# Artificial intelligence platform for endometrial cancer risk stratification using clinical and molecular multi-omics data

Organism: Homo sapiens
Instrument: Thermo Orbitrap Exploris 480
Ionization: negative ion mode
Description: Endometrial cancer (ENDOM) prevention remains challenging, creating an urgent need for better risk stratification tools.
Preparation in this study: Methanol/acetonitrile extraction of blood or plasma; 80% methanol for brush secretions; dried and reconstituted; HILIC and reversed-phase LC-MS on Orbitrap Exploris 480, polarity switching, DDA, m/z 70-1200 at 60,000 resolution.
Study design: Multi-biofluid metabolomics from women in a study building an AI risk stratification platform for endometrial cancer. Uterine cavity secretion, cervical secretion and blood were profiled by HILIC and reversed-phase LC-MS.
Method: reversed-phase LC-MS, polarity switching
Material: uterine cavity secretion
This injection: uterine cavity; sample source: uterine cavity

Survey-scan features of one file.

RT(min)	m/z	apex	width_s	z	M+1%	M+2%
1.04	338.066	7.9e5	15	-	-	-
1.04	211.883	6.3e5	11	-	-	-
1.04	365.135	5.3e5	12	-	-	-
1.04	292.773	4.9e5	11	-	-	-
1.05	276.799	3.1e6	13	-	-	-
1.05	115.004	1.7e6	7	-	-	-
1.05	178.978	4.1e5	31	-	-	-
1.05	196.843	3.9e5	16	-	-	-
1.06	116.929	2.0e6	23	-	-	-
1.06	131.035	7.0e5	5	-	-	-
1.06	203.057	5.1e5	21	-	-	-
1.07	171.027	2.4e6	15	1	8	-
1.07	88.040	1.0e6	22	-	-	-
1.08	357.917	1.8e6	13	-	-	-
1.08	166.898	3.7e5	8	-	-	-
1.09	316.739	1.2e6	12	-	-	-
1.09	176.981	8.4e5	30	-	-	-
1.09	266.076	3.7e5	11	-	-	-
1.10	201.038	2.2e6	9	1	10	-
1.10	318.737	5.4e5	13	-	-	-
1.10	290.020	4.8e5	15	-	-	-
1.12	238.919	1.3e6	6	-	-	-
1.12	303.952	7.5e5	34	-	-	-
1.12	156.991	5.5e5	23	-	-	-
1.12	129.019	3.8e5	9	-	-	-
1.12	168.893	3.7e5	11	-	-	-
1.13	224.999	9.7e5	7	-	-	-
1.13	184.986	8.0e5	62	-	-	-
1.13	227.101	4.8e5	23	-	-	-
1.14	242.101	1.2e6	10	-	-	-
1.15	276.558	1.3e6	12	-	-	-
1.15	247.810	1.0e6	7	-	-	-
1.15	386.034	5.4e5	10	-	-	-
1.15	249.808	5.0e5	6	-	-	-
1.16	554.123	3.1e6	9	1	24	11
1.16	576.106	6.8e5	9	1	24	-
1.16	178.880	4.3e5	5	-	-	-
1.17	188.046	2.5e6	16	1	8	38
1.17	145.098	1.4e6	25	-	-	-
1.17	261.942	9.7e5	35	-	-	-
1.18	283.164	1.0e6	8	-	-	-
1.18	250.046	5.2e5	12	-	-	-
1.18	224.803	4.2e5	16	-	-	-
1.19	111.009	1.3e6	7	-	-	-
1.19	112.989	8.8e5	3	-	-	-
1.19	272.099	7.2e5	9	-	-	-
1.19	166.014	5.5e5	24	-	-	-
1.20	212.090	4.2e6	13	-	-	-
1.20	124.015	1.2e6	8	-	-	-
1.20	224.980	6.3e5	9	-	-	-
1.20	248.054	3.7e5	8	-	-	-
1.20	200.013	3.7e5	5	-	-	-
1.21	152.978	2.3e6	10	-	-	-
1.21	96.960	1.9e6	6	-	-	-
1.21	181.070	1.8e6	9	-	-	-
1.21	168.018	7.9e5	9	-	-	-
1.21	288.076	7.3e5	9	-	-	-
1.21	333.143	5.0e5	8	-	-	-
1.21	122.025	4.9e5	39	-	-	-
1.21	99.006	4.9e5	8	-	-	-
1.21	112.991	4.4e5	10	-	-	-
1.21	300.025	3.8e5	7	-	-	-
1.23	194.989	1.4e6	12	-	-	-
1.23	154.974	8.8e5	9	-	-	-
1.23	335.049	8.7e5	7	-	-	-
1.24	238.025	1.4e6	10	-	-	-
1.24	112.052	1.4e6	35	-	-	-
1.24	202.049	1.1e6	11	-	-	-
1.24	264.934	6.8e5	7	-	-	-
1.25	173.104	1.4e6	41	-	-	-
1.25	254.078	4.2e5	9	-	-	-
1.25	284.052	3.9e5	6	-	-	-
1.25	112.980	3.8e5	10	-	-	-
1.25	240.022	3.7e5	11	-	-	-
1.26	677.090	2.4e6	9	1	25	12
1.26	362.051	1.9e6	12	1	14	-
1.26	262.070	1.4e6	10	-	-	-
1.26	163.040	3.8e5	12	-	-	-
1.27	306.067	4.3e6	9	2	27	-
1.27	272.089	2.8e6	9	1	12	-
1.27	117.019	1.9e6	4	-	-	-
1.27	304.061	1.8e6	9	-	-	-
1.27	671.080	1.5e6	9	1	34	24
1.27	306.077	1.2e6	11	1	16	13
1.27	693.064	1.0e6	9	1	29	-
1.27	327.051	9.9e5	7	2	32	-
1.27	326.043	4.4e5	9	-	-	-
1.27	70.348	4.4e5	6	-	-	-
1.27	735.048	3.7e5	10	-	-	-
1.28	316.060	2.5e6	10	2	28	-
1.28	649.099	1.8e6	8	1	22	17
1.28	296.063	5.7e5	9	-	-	-
1.28	324.043	5.5e5	9	-	-	-
1.28	687.047	3.9e5	9	-	-	-
1.29	124.007	2.3e6	11	-	-	-
1.29	116.929	2.0e6	8	-	-	-
1.29	92.928	1.9e6	8	-	-	-
1.29	338.048	9.2e5	11	1	15	-
1.29	347.039	7.3e5	9	-	-	-
1.29	317.148	4.9e5	8	-	-	-
1.29	665.064	4.5e5	11	-	-	-
1.30	111.009	1.1e6	21	-	-	-
1.30	353.004	4.8e5	27	-	-	-
1.31	147.045	2.1e6	12	-	-	-
1.31	262.025	6.8e5	10	-	-	-
1.31	117.056	6.6e5	8	-	-	-
1.31	351.133	4.2e5	7	-	-	-
1.31	121.029	3.8e5	76	-	-	-
1.33	222.030	1.7e6	11	1	10	31
1.33	219.019	1.2e6	11	-	-	-
1.33	271.057	6.5e5	15	-	-	-
1.33	289.068	4.8e5	19	-	-	-
1.34	246.075	3.0e6	11	1	15	-
1.34	192.959	8.5e5	38	-	-	-
1.34	322.061	5.7e5	13	-	-	-
1.35	284.030	4.7e5	11	-	-	-
1.39	104.043	9.3e5	5	-	-	-
1.39	239.015	4.0e5	14	-	-	-
1.40	290.101	8.4e5	10	-	-	-
1.41	303.083	2.3e6	16	1	14	-
1.41	332.030	6.8e5	16	2	35	-
1.41	351.997	3.8e5	29	-	-	-
1.43	285.073	2.5e6	15	-	-	-
1.43	303.035	2.4e6	17	2	27	-
1.44	563.068	1.4e6	17	-	-	-
1.44	222.999	5.1e5	9	-	-	-
1.44	535.037	3.7e5	19	-	-	-
1.45	628.056	3.4e6	16	1	22	6
1.45	494.047	1.0e6	17	-	-	-
1.45	644.028	3.9e5	17	-	-	-
1.46	185.043	3.3e6	9	1	10	-
1.46	229.069	2.6e6	6	1	12	-
1.46	160.999	1.3e6	9	-	-	-
1.46	261.029	1.1e6	10	-	-	-
1.46	215.054	7.3e5	11	-	-	-
1.46	216.981	5.6e5	9	-	-	-
1.46	162.996	5.5e5	9	-	-	-
1.46	185.031	4.9e5	11	-	-	-
1.46	280.091	4.2e5	9	-	-	-
1.48	587.030	1.7e6	17	-	-	-
1.48	650.038	5.4e5	16	-	-	-
1.49	336.060	2.8e6	5	1	11	-
1.49	110.025	1.6e6	5	-	-	-
1.49	428.060	8.4e5	7	-	-	-
1.50	404.014	6.9e5	7	-	-	-
1.50	368.038	5.4e5	7	-	-	-
1.51	357.055	3.1e6	9	1	13	-
1.51	347.109	2.9e6	6	1	15	-
1.51	82.030	6.2e5	5	-	-	-
1.53	325.065	2.8e6	7	1	13	-
1.53	111.020	1.6e6	8	-	-	-
1.53	341.039	6.8e5	5	-	-	-
1.53	301.020	4.8e5	5	-	-	-
1.53	152.035	4.5e5	6	-	-	-
1.54	110.025	2.0e6	4	-	-	-
1.54	342.044	1.7e6	21	-	-	-
1.54	200.056	1.4e6	5	-	-	-
1.54	333.094	9.8e5	6	1	14	-
1.54	370.974	9.6e5	7	1	11	21
1.54	347.047	5.5e5	3	-	-	-
1.54	321.066	4.4e5	18	-	-	-
1.54	140.035	4.0e5	7	-	-	-
1.55	289.104	6.7e5	7	-	-	-
1.55	364.026	4.1e5	11	-	-	-
1.56	305.023	5.1e5	9	-	-	-
1.57	620.020	1.3e6	10	1	20	-
1.57	282.005	3.8e5	4	-	-	-
1.58	260.023	1.9e6	6	-	-	-
1.58	453.075	1.4e6	7	1	20	-
1.58	558.064	1.3e6	11	-	-	-
1.59	91.030	3.8e6	3	-	-	-
1.59	240.051	1.4e6	19	1	15	-
1.59	404.076	9.3e5	2	-	-	-
1.59	720.060	5.0e5	3	-	-	-
1.60	302.052	3.4e6	19	-	-	-
1.60	320.062	3.4e6	19	-	-	-
1.60	426.022	3.4e6	137	-	-	-
1.60	304.526	2.8e6	3	-	-	-
1.60	535.154	2.8e6	2	-	-	-
1.60	325.032	2.7e6	3	-	-	-
1.60	219.077	2.6e6	3	-	-	-
1.60	73.029	2.5e6	3	-	-	-
1.60	562.036	2.4e6	3	1	28	-
1.60	115.040	2.4e6	2	-	-	-
1.60	303.050	2.1e6	3	-	-	-
1.60	124.007	2.0e6	7	-	-	-
1.60	304.034	1.8e6	3	2	18	-
1.60	782.143	1.7e6	3	1	33	-
1.60	277.086	1.5e6	2	-	-	-
1.60	128.035	1.4e6	18	-	-	-
1.60	365.051	1.3e6	3	-	-	-
1.60	245.114	1.2e6	3	-	-	-
1.60	610.058	1.1e6	3	-	-	-
1.60	425.062	1.1e6	3	1	34	-
1.60	185.057	1.1e6	2	-	-	-
1.60	177.023	1.0e6	2	-	-	-
1.60	306.076	9.7e5	4	-	-	-
1.60	70.030	9.6e5	3	-	-	-
1.60	327.029	9.5e5	3	-	-	-
1.60	742.068	9.1e5	9	-	-	-
